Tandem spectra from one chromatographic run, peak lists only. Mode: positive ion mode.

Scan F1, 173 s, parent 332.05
253.0119 [3]
271.0230 [18]
272.0270 [5]
299.0180 [100]
300.0216 [35]
300.9963 [3]
301.0256 [3]
316.0205 [56]
317.0239 [19]
332.0473 [20]

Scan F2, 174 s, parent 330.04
271.0231 [14]
287.0180 [3]
299.0181 [100]
300.0251 [2]
315.0129 [32]
316.0206 [52]
330.0364 [23]

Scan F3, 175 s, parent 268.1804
74.0968 [100]
175.1225 [14]
195.0912 [48]
196.0949 [4]
268.1801 [14]

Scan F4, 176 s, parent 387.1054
105.0698 [5]
114.0912 [3]
130.0409 [21]
131.0488 [59]
133.0644 [8]
137.0592 [5]
145.0642 [25]
147.0435 [17]
149.0593 [4]
150.0670 [11]
161.0225 [4]
161.0591 [13]
162.0669 [100]
163.0385 [5]
163.0721 [5]
179.0333 [7]
207.0281 [30]
209.0436 [13]
221.0601 [5]
229.0487 [5]
249.0535 [8]
250.0613 [5]
277.0487 [6]
281.0800 [3]
294.0516 [4]
309.0746 [4]
337.0693 [39]
338.0734 [4]

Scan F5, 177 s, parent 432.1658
60.8900 [2]
64.0514 [8]
64.0549 [24]
69.0707 [3]
89.0599 [2]
96.0808 [2]
105.0704 [2]
114.0915 [28]
123.0453 [2]
130.0412 [4]
131.0492 [37]
133.0647 [5]
145.0648 [14]
147.0436 [3]
149.0593 [2]
150.0674 [5]
151.0384 [2]
161.0597 [16]
162.0675 [100]
163.0732 [13]
167.0698 [8]
207.0282 [26]
209.0441 [17]
337.0322 [4]
337.0710 [92]
338.0740 [9]
357.0955 [3]
369.0971 [3]

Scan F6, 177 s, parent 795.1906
65.9469 [2]
229.0106 [99]
230.0139 [4]
409.0894 [100]
410.0922 [10]

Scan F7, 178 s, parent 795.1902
229.0107 [100]
230.0148 [13]
309.2043 [2]
409.0375 [3]
409.0894 [79]
410.0921 [25]
445.3475 [2]

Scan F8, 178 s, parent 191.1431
67.0549 [5]
69.0340 [12]
69.0704 [6]
71.0497 [10]
81.0705 [9]
83.0496 [5]
93.0703 [7]
95.0497 [6]
95.0860 [10]
105.0701 [9]
107.0858 [31]
109.0650 [13]
109.1014 [61]
119.0857 [7]
121.1012 [24]
123.0803 [8]
131.0855 [32]
133.1012 [49]
135.0804 [62]
135.1166 [5]
145.1011 [10]
147.1168 [11]
149.0961 [14]
149.1323 [18]
158.1086 [7]
163.1479 [6]
173.1323 [58]
191.1428 [100]

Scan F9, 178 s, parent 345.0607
114.0915 [3]
285.0390 [12]
312.0257 [3]
313.0341 [100]
314.0393 [13]
315.0132 [11]
329.0291 [4]
330.0368 [94]
331.0403 [8]
345.0603 [77]

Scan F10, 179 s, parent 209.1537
57.0705 [6]
65.8883 [2]
81.0701 [4]
93.0700 [3]
95.0859 [6]
107.0858 [5]
109.0650 [100]
109.1013 [6]
110.0683 [3]
121.0648 [4]
121.1010 [4]
123.0805 [11]
131.0853 [5]
133.1011 [4]
135.0803 [20]
149.0598 [5]
149.0962 [5]
149.1325 [4]
151.1121 [7]
153.0908 [4]
173.1322 [7]
185.9277 [8]
186.9285 [4]
191.1428 [19]
203.9382 [22]
209.1529 [6]

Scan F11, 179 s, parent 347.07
114.0914 [4]
285.0385 [3]
286.0422 [12]
287.0454 [3]
313.0329 [13]
314.0373 [100]
315.0407 [30]
316.0155 [13]
317.0183 [4]
330.0345 [10]
331.0399 [89]
332.0420 [26]
347.0658 [22]

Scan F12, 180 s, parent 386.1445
105.0701 [5]
114.0914 [35]
121.0652 [3]
124.0519 [3]
130.0414 [23]
131.0491 [48]
133.0647 [4]
137.0593 [10]
145.0647 [22]
147.0439 [24]
149.0602 [4]
150.0677 [15]
161.0599 [10]
162.0674 [100]
163.0389 [3]
179.0337 [8]
207.0287 [31]
209.0443 [12]
221.0607 [3]
229.0505 [9]
239.0548 [13]
249.0555 [4]
277.0515 [3]
281.0654 [4]
294.0543 [3]
305.0829 [3]
337.0698 [35]
345.0593 [4]

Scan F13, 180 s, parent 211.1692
55.0549 [9]
67.0548 [12]
69.0341 [9]
69.0705 [17]
71.0496 [10]
81.0703 [22]
83.0496 [18]
83.0861 [11]
85.0654 [8]
93.0703 [14]
95.0859 [35]
105.0703 [7]
107.0857 [32]
109.0649 [15]
109.1014 [100]
111.0804 [7]
119.0855 [18]
121.1013 [15]
123.0806 [14]
123.1171 [13]
133.1011 [21]
135.1167 [69]
137.0960 [17]
149.1325 [7]
151.1115 [11]
151.1485 [16]
175.1481 [17]
193.1591 [13]

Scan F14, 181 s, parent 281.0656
109.0286 [5]
133.1013 [2]
161.0956 [3]
189.0910 [2]
193.0495 [11]
205.0500 [4]
206.0208 [4]
207.0285 [13]
225.0394 [4]
239.0549 [100]
240.0583 [6]
249.0390 [20]

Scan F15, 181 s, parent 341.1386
114.0914 [18]
133.0285 [7]
137.0596 [100]
157.0652 [7]
175.0753 [20]
187.0752 [31]
189.0912 [19]
211.0750 [17]
217.0853 [13]
231.0804 [16]
239.0545 [29]
239.0718 [18]
240.0772 [9]
248.0832 [10]
249.0402 [8]
256.0734 [11]
259.0744 [10]
263.1065 [29]
270.0888 [30]
271.0961 [39]
276.0777 [17]
279.1014 [15]
283.0959 [12]
291.1013 [68]
292.1072 [11]
296.1036 [9]
308.1041 [12]
323.1269 [10]

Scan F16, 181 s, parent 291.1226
131.0854 [11]
143.0856 [20]
145.1011 [15]
157.1013 [13]
159.1168 [11]
161.0595 [12]
161.0961 [14]
171.0802 [20]
173.0593 [15]
173.0970 [10]
175.0755 [32]
185.0961 [23]
188.0833 [27]
189.0909 [47]
199.0753 [18]
203.1063 [18]
213.0909 [51]
215.1066 [11]
216.0789 [16]
217.0856 [47]
231.1014 [79]
233.0809 [66]
241.0858 [22]
245.1166 [12]
249.1116 [11]
259.0963 [100]
260.1010 [11]
291.1242 [74]

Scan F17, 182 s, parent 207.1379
55.0549 [12]
69.0341 [24]
91.0546 [15]
93.0702 [4]
95.0860 [5]
105.0701 [6]
107.0859 [7]
115.9643 [5]
119.0493 [38]
119.0859 [5]
121.0649 [41]
121.1010 [6]
123.0804 [14]
133.0648 [30]
135.0803 [7]
137.0960 [5]
147.0439 [34]
147.1170 [4]
149.0960 [6]
151.0755 [5]
163.1116 [100]
164.1148 [7]
175.0388 [27]
179.0699 [6]
184.9694 [8]
189.1273 [7]
192.0413 [6]
207.1380 [15]

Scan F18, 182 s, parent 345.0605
285.0393 [13]
286.0449 [2]
312.0268 [4]
313.0339 [100]
314.0391 [13]
315.0138 [12]
329.0282 [5]
330.0367 [90]
331.0396 [7]
345.0602 [73]

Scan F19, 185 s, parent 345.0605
114.0915 [11]
285.0385 [16]
286.0426 [5]
301.0338 [3]
312.0258 [5]
313.0335 [100]
314.0377 [42]
315.0121 [16]
315.0435 [3]
316.0167 [5]
329.0285 [5]
330.0363 [100]
331.0396 [34]
345.0598 [76]

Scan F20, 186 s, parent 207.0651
69.0704 [6]
91.0545 [38]
95.0861 [4]
107.0856 [8]
109.0649 [4]
115.9639 [10]
119.0491 [100]
119.0856 [6]
120.0525 [4]
123.0799 [4]
133.1009 [4]
147.0437 [78]
147.1167 [6]
148.0473 [4]
149.0961 [7]
151.0752 [5]
157.0393 [10]
163.1114 [5]
164.0465 [6]
165.1270 [5]
174.9845 [4]
175.0387 [78]
176.0426 [5]
179.0698 [12]
184.9687 [14]
189.1272 [5]
192.0410 [14]
207.0645 [27]

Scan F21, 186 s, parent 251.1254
59.0494 [6]
61.0298 [6]
67.0548 [8]
73.0473 [6]
81.0701 [7]
93.0702 [12]
95.0497 [6]
95.0861 [6]
105.0700 [11]
107.0860 [7]
109.0648 [7]
121.0647 [8]
133.1013 [8]
167.9869 [12]
173.1311 [7]
211.0047 [8]
233.1547 [7]
251.1253 [100]

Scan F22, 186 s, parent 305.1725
69.0702 [6]
81.0700 [8]
107.0858 [6]
115.0362 [15]
131.0781 [6]
236.1205 [6]
240.0133 [6]
248.7686 [6]
305.1744 [100]

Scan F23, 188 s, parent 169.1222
55.0549 [2]
64.0470 [8]
67.0548 [9]
71.0496 [38]
71.0860 [53]
81.0702 [19]
85.0649 [2]
93.0337 [4]
95.0856 [3]
99.0806 [40]
109.0286 [3]
109.1013 [3]
111.0442 [7]
123.1168 [3]
125.0595 [3]
128.9507 [4]
141.0544 [4]
141.1271 [100]
142.1302 [4]

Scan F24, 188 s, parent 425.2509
114.0915 [14]
155.0963 [2]
269.1356 [2]
306.8116 [2]
330.4029 [2]
355.1708 [3]
356.1772 [1]
363.2789 [2]
389.8570 [1]
425.2502 [100]

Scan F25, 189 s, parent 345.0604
114.0914 [4]
285.0387 [13]
301.0340 [3]
312.0258 [5]
313.0335 [99]
314.0391 [16]
315.0130 [11]
329.0288 [5]
330.0363 [100]
331.0394 [8]
345.0598 [75]

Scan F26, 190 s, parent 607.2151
53.0734 [4]
63.9069 [3]
114.0912 [26]
155.9644 [4]
175.0371 [4]
228.1596 [5]
296.2149 [4]
393.1763 [4]
395.1094 [31]
410.1332 [100]
411.1365 [5]
471.0075 [4]
607.2126 [8]

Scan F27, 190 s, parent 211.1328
55.0185 [15]
55.0548 [12]
67.0547 [33]
69.0704 [22]
71.0496 [8]
79.0546 [19]
81.0703 [97]
83.0495 [11]
83.0860 [12]
85.0651 [10]
91.0545 [42]
93.0701 [18]
95.0494 [11]
95.0857 [22]
97.0651 [25]
105.0700 [56]
107.0856 [19]
109.0649 [20]
119.0855 [64]
121.1011 [33]
123.1167 [51]
129.0697 [15]
133.1010 [20]
147.1166 [100]
148.1196 [8]
157.1009 [44]
165.1273 [14]
175.1113 [28]

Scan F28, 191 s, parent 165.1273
55.0549 [4]
57.0341 [6]
67.0547 [17]
69.0339 [5]
69.0704 [6]
79.0547 [15]
81.0703 [43]
83.0494 [8]
91.0545 [22]
93.0701 [25]
95.0494 [6]
95.0858 [18]
97.0648 [12]
105.0700 [40]
107.0856 [22]
109.0649 [13]
109.1012 [5]
113.9637 [4]
115.9641 [29]
116.9720 [10]
119.0855 [41]
121.1012 [54]
123.0804 [9]
123.1166 [7]
137.0958 [5]
142.9668 [23]
147.1165 [92]
165.1271 [100]

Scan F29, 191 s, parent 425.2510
101.9404 [1]
114.0914 [20]
355.1713 [1]
404.0627 [2]
425.2509 [100]

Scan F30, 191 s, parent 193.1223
67.0547 [24]
79.0546 [13]
81.0703 [25]
91.0544 [30]
93.0700 [20]
95.0495 [15]
95.0857 [13]
97.0649 [28]
105.0700 [44]
107.0857 [14]
109.0649 [24]
109.1012 [13]
119.0855 [52]
123.0805 [14]
129.0699 [14]
131.0857 [14]
133.0649 [26]
133.1010 [63]
135.1166 [19]
137.0958 [12]
147.1166 [100]
149.0959 [28]
157.1009 [75]
161.0593 [20]
165.1273 [15]
175.1114 [100]
175.1476 [32]
193.1219 [67]

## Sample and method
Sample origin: Euphorbiaceae
MS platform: Q-Exactive Plus
Preparation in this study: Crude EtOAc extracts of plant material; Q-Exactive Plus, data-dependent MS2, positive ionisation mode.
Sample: extract: ethyl acetate; method: Q-Exactive Plus, ddMS2, positive mode; setting: New Caledonia; material: plant crude extract
Data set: New Caledonian Euphorbiaceae part1
Keywords: euphorbiaceae, new-caledonia
Accession: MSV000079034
